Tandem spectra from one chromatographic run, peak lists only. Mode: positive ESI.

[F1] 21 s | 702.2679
85.0285: 2.3
127.0391: 6.6
145.0497: 25.1
163.0600: 68.9
164.0632: 3.1
181.0708: 3.0
200.0439: 2.1
263.0605: 3.3
272.0667: 7.5
281.0712: 3.2
325.1135: 24.3
326.1151: 3.7
343.1270: 6.0
344.0866: 2.7
353.0920: 14.7
362.0966: 100.0
363.0996: 7.4
365.1073: 17.7

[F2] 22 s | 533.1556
182.0335: 20.4
191.0371: 51.4
200.0443: 25.6
242.0561: 5.1
251.0573: 5.4
261.0280: 6.8
263.0607: 31.0
272.0656: 40.4
279.0370: 11.7
281.0698: 22.8
321.0500: 10.4
332.0832: 4.6
344.0874: 17.6
353.0914: 45.4
362.0970: 100.0
363.0597: 4.7
363.1002: 8.9
381.0677: 4.7

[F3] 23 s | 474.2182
86.0970: 29.8
97.0281: 5.3
127.0399: 3.9
132.0770: 4.6
132.1015: 100.0
133.0602: 2.5
133.1035: 12.8
134.0484: 3.8
145.0501: 8.0
148.0572: 2.0
163.0611: 5.8
274.1117: 2.4

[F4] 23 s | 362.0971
97.0292: 36.8
127.0383: 27.6
145.0519: 31.5
158.9970: 26.0
161.0260: 21.4
177.0063: 22.6
182.0351: 79.3
189.0050: 24.8
191.0383: 100.0
200.0446: 35.6
201.0066: 43.5
219.0173: 55.9
237.0304: 21.5
261.0279: 48.7
263.0585: 23.6
272.0624: 27.4
279.0364: 66.5
321.0493: 20.0

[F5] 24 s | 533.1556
170.0326: 3.6
182.0326: 15.7
191.0388: 45.7
200.0430: 26.2
242.0547: 5.2
251.0559: 3.6
261.0285: 9.6
263.0609: 28.5
272.0654: 45.8
279.0397: 9.9
281.0688: 23.0
321.0504: 12.9
344.0872: 13.3
353.0914: 37.5
354.0961: 3.9
362.0966: 100.0
363.0641: 6.0
363.0992: 6.2

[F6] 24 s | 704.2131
145.0490: 4.5
163.0597: 13.2
272.0652: 2.4
325.1128: 5.0
353.0927: 4.6
362.0964: 28.1
363.0992: 2.1
365.1054: 100.0
366.1093: 5.7

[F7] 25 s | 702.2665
127.0381: 3.6
145.0489: 17.9
163.0598: 50.2
164.0625: 3.4
191.0376: 3.1
200.0458: 3.0
263.0590: 3.8
272.0648: 7.1
281.0706: 5.6
325.1120: 21.8
326.1135: 2.1
343.1245: 6.5
344.0895: 2.5
353.0923: 10.9
362.0959: 100.0
363.0990: 6.7
365.1052: 12.2

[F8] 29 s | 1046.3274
163.0594: 7.3
325.1121: 3.7
343.1223: 2.4
362.0973: 100.0
363.0986: 8.6
364.0941: 2.2
365.1049: 17.8
366.1427: 2.2
533.1535: 45.8
533.6546: 21.0
534.1556: 5.4
535.1597: 2.2

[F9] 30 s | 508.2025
103.0561: 2.2
107.0474: 3.5
120.0804: 100.0
121.0849: 10.4
131.0484: 3.8
149.0604: 7.7
163.0597: 2.3
166.0857: 62.7
167.0887: 5.1
168.0669: 2.1
365.1025: 9.5

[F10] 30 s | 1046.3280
163.0602: 3.2
325.1133: 6.3
343.1263: 2.9
362.0965: 100.0
363.1016: 6.2
364.0920: 3.0
365.1048: 13.2
366.1141: 2.4
533.1543: 39.8
533.6562: 15.4
534.1564: 5.1
534.6580: 3.7

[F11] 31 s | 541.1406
145.0500: 14.2
163.0590: 15.1
168.0644: 12.5
174.9688: 18.5
198.9650: 18.2
216.9787: 14.5
271.0436: 14.6
277.0028: 100.0
288.9995: 11.6
295.0128: 41.4
319.0080: 18.3
321.0471: 10.9
337.0226: 11.8
349.0216: 10.5
365.1139: 14.4
379.0266: 35.5
397.0448: 67.1
415.0526: 15.5

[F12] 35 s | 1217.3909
325.1204: 5.0
343.1235: 6.6
360.1476: 4.8
362.0961: 100.0
363.1002: 6.5
364.0963: 3.9
365.1074: 12.9
366.1081: 4.7
366.1415: 5.0
435.1295: 5.1
512.1930: 3.3
528.1240: 3.6
533.1556: 72.0
533.6566: 19.5
534.1446: 8.6
704.2037: 5.5
704.7083: 6.4
876.3005: 9.3

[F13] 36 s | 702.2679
127.0366: 3.2
145.0495: 11.2
163.0596: 35.2
164.0629: 2.6
200.0419: 2.9
263.0584: 3.9
272.0682: 5.3
281.0708: 8.9
325.1131: 12.8
343.1236: 5.2
353.0908: 14.9
362.0962: 100.0
363.0990: 7.3
365.1058: 11.2

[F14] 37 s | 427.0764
158.9941: 9.8
161.0142: 13.3
170.9928: 11.4
182.9937: 11.1
189.0050: 23.0
195.0157: 11.6
198.0099: 12.9
201.0112: 13.6
203.0181: 9.2
204.0863: 10.0
213.0030: 10.5
219.0229: 8.6
231.0196: 15.0
237.0325: 13.7
261.0318: 57.3
279.0399: 100.0
280.0437: 8.7
297.0483: 24.8

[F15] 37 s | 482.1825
140.0671: 100.0
173.0044: 5.4
182.0311: 8.4
182.0469: 10.0
188.9854: 7.5
189.0206: 6.6
196.9931: 10.0
219.0074: 9.6
225.0363: 5.9
227.9944: 5.7
238.0532: 5.4
253.0125: 5.8
261.0290: 11.9
293.0233: 8.2
353.0893: 5.5
365.1158: 8.5
365.1747: 6.7
367.1078: 5.8

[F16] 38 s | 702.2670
127.0396: 3.6
145.0491: 12.1
163.0609: 19.5
191.0400: 2.2
200.0454: 2.1
263.0598: 3.4
272.0667: 7.9
281.0722: 4.9
325.1130: 9.7
343.1292: 3.5
344.0880: 3.0
353.0920: 17.9
362.0974: 100.0
363.0995: 4.5
365.1052: 12.4

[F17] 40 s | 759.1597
261.0297: 16.5
279.0404: 43.7
321.0489: 52.8
322.0580: 13.3
331.0394: 11.0
365.1064: 13.1
393.0727: 10.2
417.0462: 44.9
418.0460: 9.9
435.0565: 57.7
436.0569: 20.2
437.0564: 18.3
483.0993: 100.0
484.0979: 17.8
485.1026: 18.7
543.1193: 17.6
603.1418: 24.2
604.1508: 15.2

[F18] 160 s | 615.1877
219.0089: 5.2
236.9634: 5.1
246.0601: 5.0
279.0307: 4.7
301.0690: 16.7
317.8198: 5.2
337.1054: 100.0
338.1120: 29.6
345.0067: 4.7
375.2168: 4.9
419.0307: 5.7
422.8804: 6.6
428.6785: 6.4
449.2589: 9.0
463.0436: 4.6
479.1454: 6.5
492.3129: 5.6
552.9857: 4.8

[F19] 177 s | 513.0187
163.9654: 2.3
227.8775: 2.8
241.8430: 2.0
256.0146: 100.0
257.0163: 16.0
258.0120: 59.0
259.0225: 3.8
260.0130: 7.1
365.1111: 3.8
368.9263: 2.0
401.9370: 2.8
453.2538: 2.1

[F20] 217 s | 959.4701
102.0494: 3.2
183.1483: 23.9
189.1217: 11.6
211.1432: 15.0
252.1341: 3.6
286.1743: 100.0
287.1792: 16.9
401.2448: 3.9
464.2481: 3.9
644.0173: 4.1
729.3454: 3.2
787.8616: 3.2
797.4156: 4.4
830.1607: 3.5
858.9197: 5.3
859.1550: 3.1
859.3942: 5.5
887.9172: 5.3

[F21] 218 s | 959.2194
101.0686: 3.5
183.1504: 19.3
189.1223: 6.6
211.1438: 24.2
212.1421: 3.1
213.1568: 3.0
258.1109: 3.4
286.1756: 100.0
287.1787: 15.6
288.1859: 3.7
314.1482: 4.4
385.2403: 4.4
686.3980: 5.0
729.3709: 5.6
787.8677: 4.8
859.1664: 5.6
859.4094: 6.1
888.9561: 3.4

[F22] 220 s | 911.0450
86.0940: 4.8
120.0818: 8.4
169.1348: 5.3
173.0879: 4.3
183.1487: 39.2
189.1204: 5.4
201.0834: 12.5
211.1457: 24.1
212.1452: 5.4
233.1663: 27.3
261.1612: 19.8
286.1758: 100.0
287.1759: 15.9
330.1277: 6.1
332.1963: 5.3
348.1562: 4.1
731.7372: 4.2
788.3740: 4.7

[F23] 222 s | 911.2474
120.0800: 9.5
129.1035: 6.2
183.1505: 26.6
189.1245: 5.3
190.1228: 5.1
211.1441: 36.1
233.1653: 38.3
234.1631: 5.1
259.0931: 5.4
261.1540: 13.7
286.1757: 100.0
287.1809: 16.4
329.1922: 4.8
330.1355: 5.3
502.2494: 5.5
754.3815: 5.5
773.4266: 4.9
855.2521: 6.4

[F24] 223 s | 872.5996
86.0943: 7.3
157.1336: 49.2
158.1347: 8.2
183.1469: 26.6
184.1509: 5.8
189.1207: 13.1
211.1450: 15.4
216.0962: 5.3
240.1363: 6.6
244.0924: 15.1
252.1342: 4.9
258.1519: 7.4
286.1759: 100.0
287.1784: 14.0
428.2166: 8.0
514.3214: 10.6
557.3444: 5.7
758.7048: 6.4

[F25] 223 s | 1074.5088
183.1473: 16.1
186.0822: 6.8
211.1455: 17.7
212.1440: 8.6
284.1519: 8.8
286.1742: 100.0
287.1788: 9.9
365.0948: 7.5
385.2474: 7.7
401.2403: 7.2
736.8323: 6.6
769.9921: 7.7
776.3235: 6.5
826.8741: 7.5
978.7828: 7.2
979.4512: 9.4
1039.9126: 7.4
1067.8712: 8.1

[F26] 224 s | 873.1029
84.0457: 9.3
86.0977: 21.6
129.1009: 9.3
157.1330: 36.0
183.1398: 11.0
211.1434: 16.0
212.1493: 10.2
215.1430: 9.8
240.1289: 8.6
241.0826: 12.1
286.1767: 100.0
287.1842: 12.3
385.2425: 11.3
480.2258: 10.0
606.7875: 9.6
640.0264: 8.9
680.3105: 10.7
816.4485: 9.0

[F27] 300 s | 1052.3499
115.0854: 16.6
136.0793: 13.7
183.1483: 50.9
198.1231: 20.1
211.1461: 30.5
226.1174: 100.0
227.1177: 20.1
318.1435: 15.6
327.1662: 15.4
339.2066: 21.2
344.1957: 12.9
410.2386: 20.7
436.2549: 21.0
453.2416: 16.2
473.2364: 17.5
500.2857: 13.9
698.3408: 25.0
776.4606: 15.0

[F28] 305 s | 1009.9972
110.0685: 15.7
136.0766: 18.1
183.1496: 17.4
211.1441: 58.0
226.1192: 100.0
233.1295: 18.7
252.1093: 15.3
268.1638: 15.7
323.1754: 27.7
340.1612: 18.0
354.1753: 19.5
408.2658: 17.2
410.2363: 24.0
436.2535: 23.6
437.2550: 21.0
453.2404: 17.5
578.3035: 16.6
725.4602: 15.2

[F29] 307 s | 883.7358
110.0708: 31.3
169.1310: 17.7
183.1490: 66.8
198.1256: 32.7
211.1444: 45.2
226.1225: 100.0
227.1186: 24.7
243.1394: 21.8
266.1276: 18.5
354.1728: 25.7
367.2369: 17.3
437.2064: 22.8
453.2467: 20.6
473.2371: 18.6
511.2930: 18.5
578.2863: 23.3
624.3676: 16.5
716.3576: 24.8

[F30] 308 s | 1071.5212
183.1494: 33.9
211.1409: 19.0
226.1187: 100.0
239.1129: 15.0
240.0977: 15.6
323.1698: 17.1
325.1792: 14.6
339.2067: 14.1
372.7095: 19.0
436.2587: 27.4
437.2586: 14.2
511.2840: 13.9
598.2980: 21.0
624.3702: 13.7
640.3733: 17.8
640.8783: 13.7
902.9952: 19.1
922.4738: 17.1

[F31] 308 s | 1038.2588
169.0988: 20.7
169.1304: 33.2
183.1456: 36.9
198.1302: 20.2
200.1034: 16.2
211.1429: 46.7
217.1381: 21.1
226.1194: 100.0
245.1281: 18.4
268.1685: 31.1
323.1731: 32.3
340.1609: 18.1
367.2337: 20.0
436.2585: 22.7
473.2365: 22.7
511.2857: 16.3
533.2998: 18.9
578.2997: 17.2

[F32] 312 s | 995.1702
110.0694: 19.6
115.0862: 18.3
183.1472: 65.9
211.1428: 44.8
217.1331: 17.7
226.1195: 100.0
226.1541: 20.5
233.1277: 16.8
268.1283: 30.2
286.1418: 18.4
309.1607: 18.3
323.1693: 20.6
324.1744: 19.7
381.2127: 24.9
436.2584: 30.8
511.2841: 23.0
552.3276: 20.3
598.2938: 16.9

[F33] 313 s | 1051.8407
101.0710: 35.5
110.0722: 29.9
183.1472: 51.6
197.1268: 23.7
198.1225: 21.2
203.1224: 33.1
211.1441: 25.0
226.1180: 100.0
282.1782: 20.7
323.1704: 29.0
324.1764: 21.4
339.1971: 21.4
354.1760: 40.1
436.2594: 41.9
488.2633: 19.5
598.3062: 28.5
624.3738: 18.6
697.3754: 25.0

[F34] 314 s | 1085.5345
169.1328: 18.9
183.1494: 59.7
198.1279: 19.5
211.1438: 41.1
226.1175: 100.0
268.1291: 28.4
286.1399: 53.5
323.1696: 34.4
354.1752: 37.4
381.2147: 36.9
399.2255: 21.8
436.2542: 32.4
487.2702: 19.3
511.2869: 25.2
624.3760: 21.2
697.3643: 25.2
946.5313: 21.6
1060.5853: 22.4

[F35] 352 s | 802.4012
201.0704: 5.2
220.0363: 20.8
250.0496: 10.2
257.1220: 4.8
259.0012: 5.0
268.0606: 4.6
269.0694: 5.9
337.2342: 5.3
337.2745: 100.0
338.2819: 20.4
339.2879: 6.3
353.0920: 5.1
387.4314: 6.7
430.1071: 7.7
466.1267: 6.3
505.9171: 5.3
586.2819: 5.4
709.3412: 4.7

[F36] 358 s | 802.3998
106.0630: 7.1
134.0620: 4.7
152.0715: 19.1
188.0907: 10.0
220.0365: 9.7
294.0724: 8.2
337.2759: 100.0
338.2803: 23.0
460.2738: 5.7
478.2937: 10.7
538.2906: 11.3
539.2988: 8.3
556.3057: 83.7
557.3034: 25.9
586.3102: 12.2
604.3255: 15.5
623.3316: 4.7
766.3799: 8.3

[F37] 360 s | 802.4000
140.0703: 10.3
152.0699: 6.9
188.0906: 7.6
220.0334: 8.0
294.0739: 6.2
327.6917: 6.0
337.2732: 100.0
338.2773: 14.4
339.2715: 5.8
368.1581: 6.2
460.2804: 7.3
538.2915: 22.5
556.3014: 58.9
557.3101: 20.3
558.3019: 5.7
586.3046: 9.6
604.3225: 6.2
802.4088: 5.8

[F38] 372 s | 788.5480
161.1291: 7.0
184.0719: 100.0
184.1144: 10.1
185.0910: 6.4
267.2748: 8.6
334.9902: 6.7
339.2945: 9.7
351.2698: 6.8
422.2682: 6.2
555.6882: 5.7
579.0193: 6.1
601.5093: 7.9
603.5313: 39.6
604.5294: 17.7
604.5790: 6.1
655.1546: 8.4
701.1365: 5.6
731.0057: 5.8

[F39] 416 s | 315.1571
99.9926: 6.3
105.0305: 6.0
118.9673: 5.9
149.0602: 8.2
178.9791: 5.8
195.0723: 6.1
239.1331: 38.8
244.9253: 6.2
254.1310: 6.7
257.1422: 13.9
258.1426: 9.1
271.0997: 10.3
275.1539: 100.0
276.1520: 18.7
277.1793: 9.1
293.1638: 40.5
309.1425: 7.6
311.1785: 8.2

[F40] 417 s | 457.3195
184.0758: 2.4
239.1292: 11.1
257.1436: 19.5
259.1752: 2.0
271.0847: 3.5
275.1526: 100.0
276.1594: 4.7
277.1572: 2.4
277.1963: 2.5
293.1648: 41.3
294.1635: 2.4
298.1719: 2.7
309.0973: 2.1
311.1687: 2.8

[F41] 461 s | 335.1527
91.0545: 9.7
134.9921: 9.2
140.9851: 19.0
142.9808: 16.7
146.9917: 11.7
153.9961: 8.3
157.0193: 21.9
163.0060: 10.3
164.9976: 15.4
166.9982: 16.3
167.0370: 11.7
169.0155: 14.5
174.9926: 13.7
189.0052: 30.5
317.1799: 100.0
318.1827: 8.7
331.1378: 9.0
333.1523: 10.5

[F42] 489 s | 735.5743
184.0737: 36.2
185.0785: 3.9
337.1678: 2.6
379.2825: 100.0
380.2859: 26.3
381.2908: 3.6

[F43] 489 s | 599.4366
184.0736: 2.4
319.1935: 32.1
320.1977: 2.5
321.2295: 4.4
337.2066: 100.0
338.2074: 16.9
339.2122: 5.7
355.2145: 18.1
356.2193: 2.3

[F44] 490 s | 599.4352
145.0069: 2.8
156.9877: 2.1
169.0177: 2.5
184.0767: 2.3
236.9599: 2.2
245.1141: 2.2
262.9634: 2.1
319.1964: 21.7
320.1974: 3.2
321.2031: 2.4
337.2058: 100.0
338.1570: 2.2
338.2076: 21.2
339.2141: 3.0
355.2182: 17.6
380.2929: 3.2
595.5314: 2.1
597.3056: 2.4

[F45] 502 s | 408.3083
125.0017: 16.4
126.0551: 4.6
156.9733: 6.3
164.1064: 8.2
184.0734: 100.0
184.1234: 6.2
185.0731: 11.6
191.0114: 5.2
220.8693: 9.2
238.9552: 5.0
250.2001: 5.4
262.2574: 8.0
264.2682: 36.0
265.2648: 8.2
266.2729: 7.6
370.8868: 5.8

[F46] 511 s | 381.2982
143.0005: 17.4
149.0111: 19.3
151.0059: 19.4
153.0204: 16.7
157.0152: 21.1
167.0380: 19.6
170.9956: 44.2
172.9928: 16.5
174.9909: 52.0
176.9846: 15.7
181.0497: 31.2
185.0101: 78.9
187.0085: 32.0
189.0061: 100.0
191.0003: 25.5
195.0689: 20.4
199.0275: 25.7
203.0223: 46.7

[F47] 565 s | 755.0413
117.0898: 3.2
175.1299: 4.4
184.0747: 100.0
233.1762: 3.5
234.1785: 3.2
291.2090: 3.2
331.2060: 3.9
363.2890: 5.6
367.3275: 6.2
369.3380: 3.9
447.2898: 8.3
448.2978: 3.9
506.3422: 4.6
545.3737: 3.2
551.4926: 3.3
617.8077: 3.4
679.4642: 4.2
737.4917: 5.4

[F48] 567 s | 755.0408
87.0460: 3.2
97.0646: 3.1
124.9978: 3.2
175.1274: 4.6
184.0735: 100.0
186.1249: 5.2
233.1796: 3.4
291.2113: 5.0
345.9422: 3.5
363.2923: 4.9
364.3057: 3.0
389.2477: 6.7
487.3330: 3.7
551.5186: 2.9
563.3730: 3.3
564.3704: 3.8
597.4419: 2.9
621.4065: 3.3

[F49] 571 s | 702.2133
184.0734: 98.4
223.0614: 45.0
225.0462: 19.5
281.0520: 13.8
285.0146: 32.1
286.0149: 10.2
299.0620: 39.1
300.0616: 15.8
301.0617: 10.7
303.0210: 10.5
355.0711: 100.0
356.0699: 26.5
357.0715: 20.9
359.0285: 55.8
360.0334: 18.9
371.1034: 19.4
373.0796: 16.0
429.0872: 20.9

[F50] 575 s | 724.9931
87.0418: 55.6
124.9995: 44.8
157.1231: 59.5
166.0551: 52.1
177.0842: 46.1
203.1235: 49.6
337.2808: 47.4
415.2230: 48.3
457.2688: 67.7
475.2846: 70.3
533.3471: 47.0
540.4747: 48.3
551.3201: 51.3
591.3118: 52.6
591.3700: 97.9
649.4202: 100.0
704.4608: 62.1
707.4551: 88.4

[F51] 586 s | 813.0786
117.0944: 9.2
184.0736: 100.0
185.0770: 16.4
186.1196: 3.7
195.1525: 3.5
291.2264: 4.4
296.1543: 4.4
389.2625: 8.8
425.3123: 3.7
447.2956: 10.7
448.2930: 7.0
505.3362: 11.9
563.3779: 7.3
621.4111: 9.3
622.4152: 5.1
679.4479: 5.5
737.4985: 3.7
738.5115: 4.6

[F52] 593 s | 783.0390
87.0457: 33.8
99.0786: 10.8
115.0739: 14.9
117.0926: 13.0
157.1239: 8.0
158.1273: 7.9
175.1363: 8.4
176.1388: 7.9
184.0738: 100.0
195.1532: 8.2
417.2472: 17.9
475.2944: 21.0
533.3262: 21.0
591.3710: 21.1
649.4047: 11.2
707.4581: 22.4
765.4916: 9.5
766.4911: 9.5

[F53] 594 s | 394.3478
121.0294: 0.5
126.0873: 0.5
134.0973: 14.1
135.0968: 0.6
184.0749: 0.8
251.1698: 0.8
297.2231: 0.6
313.2000: 0.5
322.2513: 3.9
323.2637: 6.0
324.2615: 1.6
336.2800: 0.7
355.2485: 1.2
394.3487: 100.0

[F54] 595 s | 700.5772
88.0492: 7.4
184.0716: 19.5
236.2429: 11.2
252.2760: 8.4
256.2658: 6.3
264.2677: 100.0
265.2721: 16.0
267.2361: 5.8
282.2768: 16.2
285.0070: 7.4
313.2776: 6.6
355.0324: 6.6
355.0696: 11.7
359.0276: 6.0
502.4963: 12.5
520.5076: 15.2
656.5206: 5.3
698.4503: 13.1

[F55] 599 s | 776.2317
223.0650: 19.4
225.0455: 10.4
281.0509: 10.6
285.0088: 27.6
299.0646: 39.1
300.0635: 16.1
301.0582: 12.6
303.0223: 11.2
341.0217: 9.5
355.0687: 100.0
356.0720: 27.6
357.0703: 15.5
359.0304: 28.4
360.0303: 9.3
361.0326: 15.2
371.1030: 22.9
373.0876: 8.9
429.0879: 29.0

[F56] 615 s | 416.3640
107.0495: 2.4
123.0806: 5.0
135.0811: 3.6
137.0594: 4.6
150.0677: 31.3
151.0752: 100.0
151.1057: 2.2
152.0810: 12.9
163.0770: 2.3
177.0896: 5.5
178.0986: 2.2
191.1053: 33.5
192.1085: 3.3
205.1235: 4.8
416.3626: 26.8

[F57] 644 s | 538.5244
129.0482: 2.8
175.0127: 2.1
175.0263: 2.6
236.2385: 18.1
237.2317: 2.3
252.2680: 15.9
256.2614: 4.9
264.2687: 100.0
265.2729: 24.4
269.0374: 2.6
281.2913: 6.9
282.2788: 46.9
283.2781: 6.2
299.0640: 2.7
299.3078: 2.6
309.1454: 2.5
535.3173: 4.5

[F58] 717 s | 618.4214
217.8886: 37.4
247.2082: 47.1
265.0578: 33.5
291.2307: 68.8
349.9746: 31.5
393.9709: 43.6
413.9743: 37.0
455.9850: 47.5
475.9870: 84.0
540.0030: 100.0

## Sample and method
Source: Homo sapiens
Acquired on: maXis
Extract: methanol-water (4:1)
Material: breast milk
Clinical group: healthy
Method: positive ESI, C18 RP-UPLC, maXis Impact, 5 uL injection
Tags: breast milk, GNPS, SEED CMI
MassIVE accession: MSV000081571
